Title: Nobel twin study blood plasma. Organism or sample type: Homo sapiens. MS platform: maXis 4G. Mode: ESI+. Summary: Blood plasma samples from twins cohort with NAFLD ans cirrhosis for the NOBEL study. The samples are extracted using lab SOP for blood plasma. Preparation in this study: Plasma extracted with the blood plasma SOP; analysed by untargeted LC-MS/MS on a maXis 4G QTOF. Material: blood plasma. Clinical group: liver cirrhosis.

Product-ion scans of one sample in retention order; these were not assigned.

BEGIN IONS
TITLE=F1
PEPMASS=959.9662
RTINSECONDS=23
134.9991 11
170.0789 18
176.0694 17
191.0424 14
203.0522 46
204.0601 14
213.0010 11
220.0382 14
221.0085 15
233.0518 12
274.9574 13
278.0321 12
296.0775 13
302.1204 14
303.2272 12
333.9073 11
349.9433 16
374.9160 11
419.9794 12
543.0490 12
553.0797 14
569.9417 11
589.0844 12
602.0526 13
603.9288 19
654.3068 18
696.5252 12
702.3465 13
713.4519 11
714.9961 12
789.9825 20
820.4375 14
854.7195 11
922.0202 34
958.0003 25
959.9661 100
END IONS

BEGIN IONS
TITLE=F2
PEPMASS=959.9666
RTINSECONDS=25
159.0318 6
176.0642 7
203.0582 17
204.0716 5
226.0427 10
227.0492 7
237.0376 8
247.9113 6
274.8961 5
298.9355 6
311.1401 5
366.1272 6
372.9799 6
393.0431 8
412.1591 6
431.9448 5
437.0765 5
439.8346 6
446.0428 5
483.1622 6
493.9891 5
503.9276 6
650.4159 6
661.5319 8
667.9105 7
714.8310 6
743.1520 6
775.9474 5
776.1421 6
776.4648 6
789.9868 5
843.9048 6
898.7584 7
922.0148 22
957.9905 13
959.9694 100
END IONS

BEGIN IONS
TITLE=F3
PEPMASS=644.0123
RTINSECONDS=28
175.0448 7
175.9473 6
189.0184 6
191.0400 6
194.9601 7
203.0511 34
204.0568 5
210.0598 11
292.9344 9
319.2547 6
324.0618 6
332.0347 11
334.9592 6
336.9197 6
338.1198 7
349.0396 12
351.0837 6
381.0002 6
388.1272 8
396.0688 7
397.0302 7
411.0537 8
434.0232 9
450.2043 8
460.0593 7
462.0363 8
464.1153 6
515.0091 10
516.1398 6
518.8232 6
545.0019 6
559.9402 7
573.0570 6
611.9162 6
615.1132 8
644.0094 100
END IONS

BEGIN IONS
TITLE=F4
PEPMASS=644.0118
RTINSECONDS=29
82.9450 8
155.0876 10
174.0179 6
176.0655 16
186.0025 7
203.0466 26
204.0577 6
206.0677 10
216.0714 13
226.0404 7
227.0579 11
243.9702 7
272.0854 10
285.0264 8
290.0912 6
290.9323 7
294.9444 10
297.1207 11
297.9707 10
298.9839 8
346.0784 7
348.9745 7
350.1051 9
400.9843 8
404.0603 8
406.1214 11
411.0181 10
417.0909 10
419.8839 8
420.1346 8
420.9435 7
444.0549 6
527.0239 9
566.9440 7
576.7688 8
644.0108 100
END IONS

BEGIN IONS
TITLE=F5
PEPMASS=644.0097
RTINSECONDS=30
132.1019 12
147.1190 13
166.0804 9
171.9930 11
203.0516 10
225.1312 9
226.0400 22
230.0638 9
240.0881 12
249.1015 11
266.0943 9
286.7720 9
294.0594 10
314.8823 9
315.0758 9
318.9432 13
356.0269 13
366.1028 10
384.0977 9
385.1140 10
391.0761 12
399.0457 10
416.0138 13
416.9940 11
426.0107 15
443.1048 9
464.1015 14
464.9538 14
466.1656 9
468.0322 11
477.8819 9
485.1696 9
492.0227 13
538.0950 11
587.1268 13
644.0182 100
END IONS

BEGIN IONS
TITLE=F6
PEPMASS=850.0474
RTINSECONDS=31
86.0991 5
94.8585 4
132.9960 4
154.0713 4
164.9214 3
165.0552 3
173.9955 4
175.9898 7
176.9160 3
203.0501 8
226.0427 9
230.9722 4
231.0816 5
246.9317 9
405.1284 5
443.1025 3
466.7476 3
500.1044 4
503.9308 3
523.9289 3
543.9628 7
574.1160 4
604.9300 4
635.9677 3
659.0471 4
675.9732 7
682.9991 3
686.0592 4
693.9795 5
808.0063 100
808.1762 3
808.2883 4
809.0089 15
809.1454 3
847.4888 3
850.0456 14
END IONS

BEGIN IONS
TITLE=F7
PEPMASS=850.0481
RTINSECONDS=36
154.0832 3
175.9939 4
212.1407 3
212.9236 3
227.9258 4
229.7487 3
229.9189 3
245.9350 10
246.9208 5
259.9608 3
279.9686 3
299.9226 7
302.7808 3
317.9318 3
319.9299 5
321.9636 3
327.9786 3
328.9213 4
335.9878 3
352.8756 3
379.9762 3
391.0888 3
411.9135 3
431.9467 5
563.9514 3
564.9462 3
636.1187 3
675.9583 4
699.8247 3
700.1909 3
790.9694 3
808.0041 100
809.0046 23
810.0082 4
824.1188 3
850.0427 20
END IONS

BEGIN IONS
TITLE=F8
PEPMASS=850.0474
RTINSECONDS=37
80.9436 4
108.0271 4
114.9823 4
133.8539 4
177.9861 4
185.9527 4
203.0498 4
212.9174 6
227.9277 5
234.9600 5
236.9556 4
245.9321 4
297.9590 4
299.9189 4
302.9771 4
337.9383 7
341.9168 4
355.0004 5
403.9670 4
438.1277 4
462.0072 4
486.8986 5
526.0947 7
529.1463 5
530.6683 5
568.0720 4
590.1162 5
632.6216 4
642.9925 4
675.9861 5
693.9733 5
717.0738 4
807.9299 10
808.0000 100
809.0117 23
850.0431 14
END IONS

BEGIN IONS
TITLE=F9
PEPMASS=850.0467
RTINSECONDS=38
132.9972 3
150.0239 3
166.0443 3
185.9461 3
203.0534 4
225.1135 3
227.9298 3
230.0365 4
236.9639 3
247.9412 3
271.9476 3
299.9373 4
316.1342 5
319.9326 6
339.9134 5
364.3081 5
419.0811 5
431.9442 5
445.1052 3
503.5379 4
543.9564 7
563.9848 4
564.7287 4
570.6062 3
594.9932 4
655.9635 3
675.2278 3
675.9871 8
800.4921 3
807.8667 3
808.0028 100
808.4496 4
809.0060 14
809.0555 3
809.9804 6
810.0352 5
END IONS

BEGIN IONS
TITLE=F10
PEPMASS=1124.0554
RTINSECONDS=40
120.0821 2
128.8955 2
192.0647 3
199.1348 2
203.0146 4
203.0526 100
204.0580 9
205.0551 2
209.0746 3
209.1081 2
210.0478 4
210.0978 3
221.0638 3
231.0817 2
306.8695 2
316.1320 3
471.0733 2
540.9581 3
553.0267 2
615.9503 2
617.0985 2
626.3677 2
747.1924 2
756.8196 2
782.0324 2
793.8407 3
898.8533 2
922.0016 4
936.0902 4
943.9904 90
944.8754 3
944.9854 11
945.0452 2
945.9922 2
946.9836 3
1073.9559 2
END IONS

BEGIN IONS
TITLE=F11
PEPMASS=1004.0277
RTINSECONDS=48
80.9469 7
83.0176 4
169.0453 4
203.0522 8
210.0526 7
217.0793 7
290.7870 6
348.2059 6
417.0506 6
455.4330 7
465.0461 9
465.9598 6
488.4755 5
520.5217 9
626.3680 5
666.9622 9
667.9885 8
672.2557 5
678.0007 8
679.0644 4
702.4188 6
714.4211 4
722.9681 5
745.8157 6
746.8413 7
784.9459 6
846.0095 4
896.9722 5
903.0145 5
922.0160 10
943.6561 6
943.9997 100
944.4982 5
944.9938 23
945.9810 9
981.2032 6
END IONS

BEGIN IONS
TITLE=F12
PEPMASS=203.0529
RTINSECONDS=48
84.9595 27
88.9309 7
90.9466 17
95.0141 5
101.0758 6
102.9688 14
110.9753 6
113.9578 6
118.9417 34
123.0819 5
136.9535 24
141.9613 32
142.9789 6
143.0005 7
143.9580 6
144.9559 6
145.0171 9
145.0645 14
146.0560 5
148.0856 8
158.1185 5
159.9394 6
159.9673 44
161.0054 17
162.9631 5
163.0205 6
173.0750 6
176.9795 6
178.9590 6
178.9913 25
179.9996 7
181.0375 13
183.9673 6
184.9435 6
188.1151 7
203.0538 100
END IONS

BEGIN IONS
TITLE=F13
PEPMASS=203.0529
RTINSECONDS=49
84.9577 27
100.9326 5
101.9875 4
102.9227 4
102.9697 5
112.9545 5
113.9648 10
115.0038 4
115.9632 6
118.9421 12
136.9532 37
141.0929 4
141.9576 29
142.0934 4
142.9237 4
142.9770 7
142.9966 4
144.9924 4
145.0161 4
145.0679 20
150.9543 4
155.0591 5
159.1053 6
159.9675 33
160.9928 9
161.9729 5
162.0071 4
163.0252 20
173.9878 7
176.0302 5
179.0282 6
179.0441 6
181.0343 9
182.1152 5
188.0703 4
203.0511 100
END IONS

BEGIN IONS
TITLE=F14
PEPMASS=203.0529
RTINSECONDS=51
82.0251 5
84.9588 24
97.9669 14
98.9168 16
98.9761 11
109.0680 16
118.9408 57
122.0592 10
135.9926 15
136.9542 23
141.9588 52
143.0019 11
145.0185 12
150.0351 9
153.1259 13
156.0410 11
158.1163 19
159.9689 69
161.0140 17
163.0328 26
175.0259 12
176.9712 13
178.9968 9
179.0227 9
179.9830 10
181.0398 10
183.0313 13
184.0325 11
184.9712 12
185.1154 12
186.9611 12
189.9728 13
200.0339 14
203.0535 100
END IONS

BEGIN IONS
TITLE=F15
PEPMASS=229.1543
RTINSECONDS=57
84.9605 27
98.9725 10
100.0721 11
105.0052 8
122.0858 14
132.1055 18
135.0272 11
143.0004 20
144.9394 11
144.9776 12
154.9588 7
159.9685 6
161.0131 5
168.0868 9
169.0898 8
172.0868 3
175.0682 9
185.0475 7
186.9574 30
187.1500 5
190.9566 11
192.9403 12
195.1321 9
204.9677 14
205.9653 9
211.0568 11
214.1157 12
229.1559 100
END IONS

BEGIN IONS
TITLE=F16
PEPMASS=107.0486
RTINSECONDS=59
79.0539 26
97.0060 13
107.0474 100
END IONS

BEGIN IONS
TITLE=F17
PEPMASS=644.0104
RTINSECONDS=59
165.0242 10
166.0854 13
222.0838 16
276.0577 7
315.1818 10
322.8187 7
350.1102 14
352.8505 12
378.9615 15
382.0553 8
383.0091 9
392.9046 10
397.9574 8
401.8746 12
420.4008 17
438.9806 9
450.0945 8
451.4023 9
451.4846 22
466.9825 9
493.5795 16
508.0360 9
513.2925 9
519.9005 9
530.8945 9
537.9203 5
629.2689 8
644.0135 100
END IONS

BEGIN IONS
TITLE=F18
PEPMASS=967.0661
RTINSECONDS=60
120.0830 10
203.0521 14
236.9624 9
238.2589 13
246.1068 11
266.9833 7
279.0234 8
289.9445 8
291.0731 19
313.8955 11
341.9195 10
342.9236 20
350.1241 8
375.0240 13
395.1203 14
431.0899 10
437.0403 10
454.9432 11
503.1042 8
541.5439 9
566.4531 11
571.5037 13
644.0556 8
667.8206 8
676.0098 9
689.0172 10
696.9207 9
709.0106 9
730.5058 14
747.7482 9
768.9688 10
777.0632 9
781.9777 9
922.0180 100
923.0009 32
924.0147 10
END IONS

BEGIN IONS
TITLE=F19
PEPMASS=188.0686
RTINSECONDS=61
84.9491 14
97.0289 14
100.9321 16
105.9359 14
116.9743 12
118.9478 10
139.0167 11
142.1312 13
142.9970 12
145.9437 9
146.9977 15
153.0943 17
159.9702 7
163.9590 9
164.9990 11
172.1449 23
177.0034 13
183.0121 9
188.0663 100
END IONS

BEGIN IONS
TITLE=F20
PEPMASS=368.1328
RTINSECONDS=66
103.0378 18
107.0542 13
120.0789 45
142.0615 20
156.0780 12
163.0030 14
166.0887 34
170.0592 6
181.0164 16
184.0775 12
186.0890 8
187.9152 12
188.0703 100
189.0834 18
196.0692 14
203.0513 37
204.0314 20
210.0893 10
219.0151 14
224.0627 17
230.0745 20
238.0826 21
245.0813 13
245.9943 12
247.1035 12
248.0858 10
268.0984 9
269.8910 5
280.8495 8
290.0343 9
302.0532 7
302.9958 9
323.9295 12
332.1499 15
348.0337 13
349.1446 17
END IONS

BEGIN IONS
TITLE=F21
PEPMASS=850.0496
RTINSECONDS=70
122.0545 5
167.9289 5
176.9881 4
182.0804 6
184.9658 5
185.9453 6
210.0508 4
227.0615 5
232.9135 5
233.9785 5
235.9771 5
247.9286 4
248.9178 12
259.9427 5
297.9333 6
302.7934 5
325.9890 4
328.1418 5
330.9746 5
357.9497 5
360.0409 5
366.8835 4
407.9035 6
431.9380 7
443.4242 5
467.0076 4
481.0696 6
518.4912 4
543.9374 4
562.4812 5
579.0734 5
582.5753 4
669.1326 6
675.9735 7
808.0020 100
809.0052 14
END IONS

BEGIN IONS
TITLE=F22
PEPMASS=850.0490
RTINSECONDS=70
120.0811 7
147.9546 12
166.0834 18
174.9927 13
175.9902 20
190.0026 8
210.9248 8
212.9115 9
226.9128 11
234.9213 11
245.9337 11
246.1072 7
248.9136 10
271.9321 9
273.0459 10
297.9353 7
303.9312 8
311.1396 8
320.9195 13
327.2368 7
348.0138 8
350.1213 12
350.9669 7
386.9012 7
390.0899 8
394.9375 9
460.9944 10
480.9193 9
580.6271 8
664.1198 10
675.9870 14
693.9617 10
807.8945 9
808.0043 100
809.0046 28
850.0518 34
END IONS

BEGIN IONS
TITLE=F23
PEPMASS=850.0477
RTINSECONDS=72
132.9885 7
138.9054 6
154.9640 6
185.9439 6
202.9329 9
206.0495 7
245.9342 14
254.9702 8
285.9913 7
288.0011 7
288.9523 8
291.9437 6
299.9203 7
317.9409 10
328.2310 6
339.6855 6
347.9677 7
350.1264 12
359.9478 7
360.9282 11
367.4269 7
369.9742 8
389.9526 7
408.9993 8
523.9606 6
563.9808 7
564.5119 8
582.0706 7
589.0067 6
613.0554 7
655.9043 8
655.9731 6
675.9817 19
808.0004 100
809.0090 24
850.0431 28
END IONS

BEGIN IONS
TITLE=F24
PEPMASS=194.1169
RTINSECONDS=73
94.0636 7
108.9412 8
130.9784 7
132.0449 8
135.0430 19
141.9735 8
162.0037 7
177.1649 8
194.1194 100
END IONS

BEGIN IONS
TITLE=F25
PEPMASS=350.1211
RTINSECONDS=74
83.0108 5
143.0493 7
143.0802 5
151.0326 7
162.0500 4
168.0644 25
169.0583 4
173.0431 5
175.0289 6
177.0537 4
181.0890 6
187.0388 4
188.0684 3
197.0702 7
199.1090 5
201.0589 3
202.0609 6
205.0016 5
210.9830 4
222.0850 4
230.0758 10
230.1188 4
231.0787 6
248.9763 4
261.9799 5
262.0471 6
263.9911 4
270.9890 4
276.0843 7
277.0054 5
288.0928 5
288.1266 5
301.0455 5
314.1042 5
315.1545 6
350.1229 100
END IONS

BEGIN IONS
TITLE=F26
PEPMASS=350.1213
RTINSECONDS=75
92.9778 5
120.0829 7
134.9742 5
145.0850 7
166.0885 6
167.9785 7
168.0624 13
168.0839 5
170.0302 5
174.9678 7
175.0160 6
175.0293 6
177.0762 7
184.0564 5
188.0691 6
201.0621 7
219.1229 6
229.0459 7
230.0770 5
232.9563 6
233.9876 5
251.1624 5
269.0803 5
270.1164 9
271.0026 8
284.1495 5
285.0200 7
290.0857 6
291.2299 5
302.0481 8
306.0490 7
311.0301 7
323.1141 7
330.9789 6
332.1072 5
350.1231 100
END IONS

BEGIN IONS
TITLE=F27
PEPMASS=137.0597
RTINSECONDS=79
80.9914 16
98.9739 11
121.0265 12
122.0367 15
123.0057 9
137.0622 100
END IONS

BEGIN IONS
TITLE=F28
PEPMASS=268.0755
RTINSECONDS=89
90.9473 6
97.9689 9
113.9631 22
123.9843 8
129.9648 7
131.9711 8
132.9687 6
141.9607 8
142.9774 5
147.0636 6
151.0377 7
152.0210 8
158.0465 6
158.9700 5
159.0064 5
159.0333 6
160.0098 5
166.0182 5
172.0039 6
176.0907 5
179.0315 5
181.0425 100
182.0814 9
187.0336 5
189.0132 6
190.0671 6
194.0736 6
200.0384 12
212.0619 7
213.1318 5
228.0297 5
238.1116 7
239.0159 5
244.0286 36
250.1090 5
268.0741 49
END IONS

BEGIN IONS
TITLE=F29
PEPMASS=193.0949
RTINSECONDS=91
106.9913 4
126.9969 2
133.0341 4
135.0403 10
140.9817 5
141.0879 3
144.0632 11
145.0140 3
145.0710 5
146.0247 3
150.0145 4
164.8522 3
174.0506 1
177.0194 3
181.0484 4
193.0959 100
END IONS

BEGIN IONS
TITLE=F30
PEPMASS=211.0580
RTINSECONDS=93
80.9907 7
92.0452 5
108.9869 7
125.0705 12
126.9974 7
128.0011 10
135.1131 7
138.0641 6
144.9604 16
165.0033 11
171.0459 13
175.0297 18
180.0633 38
195.0455 12
211.0579 100
END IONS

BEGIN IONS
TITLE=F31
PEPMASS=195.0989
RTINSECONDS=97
113.9416 6
130.0844 8
131.0362 8
132.9734 7
152.0674 9
167.0995 7
169.1329 7
173.0520 2
177.0536 5
184.9921 9
191.0343 5
192.0102 5
195.1004 100
END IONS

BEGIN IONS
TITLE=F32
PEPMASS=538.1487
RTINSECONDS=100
134.0569 8
150.0922 14
151.0994 8
162.0415 10
165.0643 14
168.1059 20
180.0476 11
195.0265 7
197.0320 17
198.0312 8
198.0618 100
199.0550 13
222.9406 9
225.0877 11
229.9307 7
248.0442 11
248.9222 25
307.2529 11
310.9187 12
317.9331 12
320.0240 11
377.4251 8
400.0840 10
416.4670 12
430.9318 11
432.3891 8
448.1487 7
449.1609 8
483.1730 7
493.2158 7
494.0575 8
498.4888 33
508.0180 10
514.4893 9
519.0067 10
538.1495 19
END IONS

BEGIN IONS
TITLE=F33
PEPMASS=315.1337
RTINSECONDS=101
102.0915 100
118.0777 32
119.0493 36
133.0480 41
137.0604 32
149.0625 42
156.0894 37
156.9250 39
168.0687 31
169.0898 45
177.0691 38
180.0808 32
181.0208 34
181.0908 31
182.0939 43
193.0854 32
197.0784 42
197.0977 39
210.0910 89
212.1113 92
214.9285 39
224.1012 38
225.1040 33
227.1174 39
228.1205 32
239.0889 51
240.0949 84
242.9270 32
244.1341 46
252.0969 37
253.1085 41
264.0097 37
268.0868 33
269.0599 34
273.0547 36
275.9975 47
END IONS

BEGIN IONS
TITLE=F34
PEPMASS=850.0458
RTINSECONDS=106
161.0314 6
166.9987 4
175.9939 8
178.0784 5
210.8901 5
210.9165 5
226.9243 6
227.9272 8
245.9361 10
264.1572 5
268.9255 4
287.1013 5
319.9293 5
348.9826 4
401.0174 4
431.9482 10
432.9054 5
465.9097 4
515.8992 4
521.9772 4
544.9731 4
549.0126 4
564.9542 4
566.2985 4
611.2141 5
642.4752 4
673.9357 4
675.9798 6
695.9879 4
761.9489 4
777.4616 4
808.0052 100
809.0178 8
811.0693 4
833.4109 5
850.0573 16
END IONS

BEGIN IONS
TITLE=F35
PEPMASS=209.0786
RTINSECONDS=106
81.0700 27
86.0897 11
95.0867 38
99.0046 32
143.9984 79
147.0508 26
148.0166 21
150.9394 39
167.0386 42
179.0787 45
180.0802 19
181.0809 34
182.0996 100
183.0975 41
188.0412 27
191.1038 33
192.0973 30
193.1613 37
209.0825 87
END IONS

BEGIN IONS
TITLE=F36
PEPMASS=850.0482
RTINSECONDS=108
155.0235 6
164.0329 6
184.0730 6
221.9499 6
245.9324 9
248.9130 9
258.9177 6
268.9826 6
284.9921 11
315.9394 6
316.0883 6
331.2186 8
359.9481 8
368.9820 6
384.0538 6
386.0648 7
462.9795 7
474.9575 7
476.8030 6
508.8675 6
512.9814 6
543.9611 12
561.2083 6
595.0236 8
606.7795 6
630.0020 8
635.9692 6
643.9969 7
655.9694 6
673.0725 7
675.9611 7
695.9448 6
802.2492 6
808.0013 100
809.0129 33
848.1696 7
END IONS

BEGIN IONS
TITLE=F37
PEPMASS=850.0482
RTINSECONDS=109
153.0285 5
161.0296 6
197.9696 5
216.9939 6
228.9146 8
243.9506 6
296.9844 6
297.9801 6
317.9430 5
324.9350 5
348.8127 7
349.1833 6
357.1299 6
358.4418 6
363.0592 5
388.9178 7
423.4414 5
494.8872 5
523.9485 5
528.9153 5
563.9726 8
564.1521 8
592.3424 5
648.8509 6
655.9750 6
661.5112 5
675.9803 6
691.3997 8
695.9664 5
700.3096 7
707.0034 10
807.8805 5
808.0010 100
809.0000 24
809.2961 7
850.0491 15
END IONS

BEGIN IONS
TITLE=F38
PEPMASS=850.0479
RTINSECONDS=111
157.1069 10
165.0519 6
167.9341 5
175.9851 11
180.9744 6
184.1046 5
200.9538 5
212.9171 6
225.1184 5
227.9320 12
233.9136 5
236.9525 6
245.9389 5
248.9143 8
256.9632 11
297.9263 6
319.9307 8
335.8696 5
391.9360 6
403.9571 5
441.8297 5
501.7958 6
561.9681 6
573.3827 5
589.7772 5
628.4570 7
639.4011 6
644.0084 5
655.9845 5
666.0829 6
702.8937 5
785.3115 7
807.9989 100
809.0243 15
846.7529 8
850.0406 29
END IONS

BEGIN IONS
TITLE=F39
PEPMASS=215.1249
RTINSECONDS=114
92.0524 9
93.0712 9
97.1028 14
97.9925 9
100.9917 9
111.0810 13
113.9607 9
118.0753 7
131.9284 19
133.0665 7
135.1321 13
151.0186 6
151.1025 10
155.0672 9
162.1267 10
181.0899 8
215.1251 100
END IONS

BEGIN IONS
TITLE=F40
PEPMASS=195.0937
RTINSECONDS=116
113.9634 6
121.0245 14
121.9592 8
132.9515 7
135.0398 21
136.0878 6
137.0936 6
138.0618 11
142.0310 10
147.0608 7
166.9930 8
177.0571 5
178.0950 8
184.9571 12
188.9287 8
193.0751 6
195.0918 100
END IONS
